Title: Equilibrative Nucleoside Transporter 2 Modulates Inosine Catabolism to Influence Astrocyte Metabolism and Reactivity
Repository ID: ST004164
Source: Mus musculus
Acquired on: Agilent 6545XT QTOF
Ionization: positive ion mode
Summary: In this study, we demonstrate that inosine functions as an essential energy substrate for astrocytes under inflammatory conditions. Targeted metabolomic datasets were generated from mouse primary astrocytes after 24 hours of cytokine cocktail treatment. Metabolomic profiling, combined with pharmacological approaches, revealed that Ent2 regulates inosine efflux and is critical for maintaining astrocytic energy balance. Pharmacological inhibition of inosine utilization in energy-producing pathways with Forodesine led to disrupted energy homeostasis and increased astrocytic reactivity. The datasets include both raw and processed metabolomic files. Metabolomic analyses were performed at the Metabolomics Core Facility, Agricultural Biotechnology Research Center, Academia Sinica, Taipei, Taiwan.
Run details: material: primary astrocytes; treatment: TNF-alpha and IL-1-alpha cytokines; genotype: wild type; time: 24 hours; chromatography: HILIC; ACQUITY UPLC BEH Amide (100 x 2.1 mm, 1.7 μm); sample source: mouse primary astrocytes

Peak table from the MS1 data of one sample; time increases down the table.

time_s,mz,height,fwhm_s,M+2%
456,735.784,5.7e2,3,-
456,1246.865,5.5e2,3,-
456,718.783,5.2e2,2,-
456,1013.493,5.1e2,2,-
456,721.645,5.0e2,2,-
456,862.748,4.9e2,3,-
456,1009.098,4.5e2,3,-
456,1034.490,4.3e2,2,-
456,626.812,4.3e2,4,-
456,1013.695,4.2e2,2,-
456,718.641,4.2e2,2,-
456,718.356,4.0e2,2,-
456,730.935,3.8e2,2,-
456,837.912,3.7e2,2,-
456,718.927,3.2e2,2,-
456,727.080,3.1e2,3,-
456,235.060,3.1e2,6,-
456,725.217,3.1e2,2,-
456,624.567,3.0e2,3,-
457,834.245,1.4e3,3,-
457,713.503,1.3e3,4,-
457,1005.491,1.2e3,4,-
457,834.748,1.2e3,3,-
457,721.359,1.2e3,3,-
457,715.212,1.1e3,3,-
457,831.417,9.8e2,4,-
457,712.788,9.2e2,3,-
457,1005.291,8.8e2,3,-
457,1030.093,8.5e2,3,-
457,840.916,8.5e2,3,-
457,721.501,8.3e2,3,-
457,724.930,6.8e2,3,-
457,716.071,6.1e2,4,-
457,1014.298,6.0e2,2,-
457,1241.121,5.9e2,3,-
457,1014.095,5.9e2,3,-
457,845.416,5.8e2,3,-
457,1029.692,5.8e2,3,-
457,715.928,5.6e2,3,-
457,1009.296,5.6e2,2,-
457,834.079,5.6e2,3,-
457,1247.121,5.5e2,3,-
457,1030.493,5.1e2,3,-
457,871.574,5.0e2,2,-
457,1013.897,4.8e2,2,-
457,1008.894,4.8e2,3,-
457,1014.698,4.8e2,2,-
457,730.793,4.6e2,2,-
457,1013.093,4.3e2,3,-
457,623.814,4.1e2,3,-
457,1013.297,3.8e2,3,-
457,857.369,3.8e2,3,-
457,840.748,3.6e2,2,-
457,735.640,3.5e2,2,-
457,747.067,3.2e2,2,-
457,857.573,2.8e2,4,-
457,623.940,1.0e3,4,-
457,724.646,6.5e2,3,-
457,845.250,5.4e2,2,-
457,724.501,5.0e2,3,-
457,838.412,4.4e2,3,-
457,1034.890,4.4e2,2,-
457,1005.091,4.2e2,2,-
458,715.069,6.2e2,3,-
458,779.335,3.0e2,4,-
459,779.792,3.8e2,3,-
459,359.123,3.7e2,14,-
459,205.034,2.5e2,3,-
459,281.048,4.3e2,23,-
459,1071.705,3.1e2,3,-
459,108.080,2.9e2,9,-
460,109.064,4.1e2,16,-
460,153.091,3.7e2,12,-
461,857.470,2.8e2,3,-
461,73.085,4.7e2,68,-
461,90.110,2.6e2,4,-
462,128.126,5.7e2,129,-
462,831.421,3.2e2,2,-
462,122.096,3.1e2,3,-
463,712.505,1.2e3,3,-
463,180.998,3.5e2,8,-
463,712.075,1.4e3,4,-
463,830.753,1.1e3,3,-
463,831.088,7.0e2,3,-
463,830.586,6.5e2,4,-
463,623.443,5.8e2,4,-
463,996.701,5.6e2,3,-
463,711.931,5.2e2,3,-
463,996.901,4.1e2,3,-
463,996.499,4.1e2,3,-
463,997.102,3.1e2,2,-
463,830.417,2.7e2,2,-
464,712.648,8.1e2,3,-
464,712.793,5.1e2,4,-
464,623.190,3.8e2,2,-
464,623.319,3.7e2,4,-
464,127.074,4.2e2,18,-
465,156.148,3.6e2,7,-
465,105.953,2.9e2,2,-
467,153.091,3.5e2,4,-
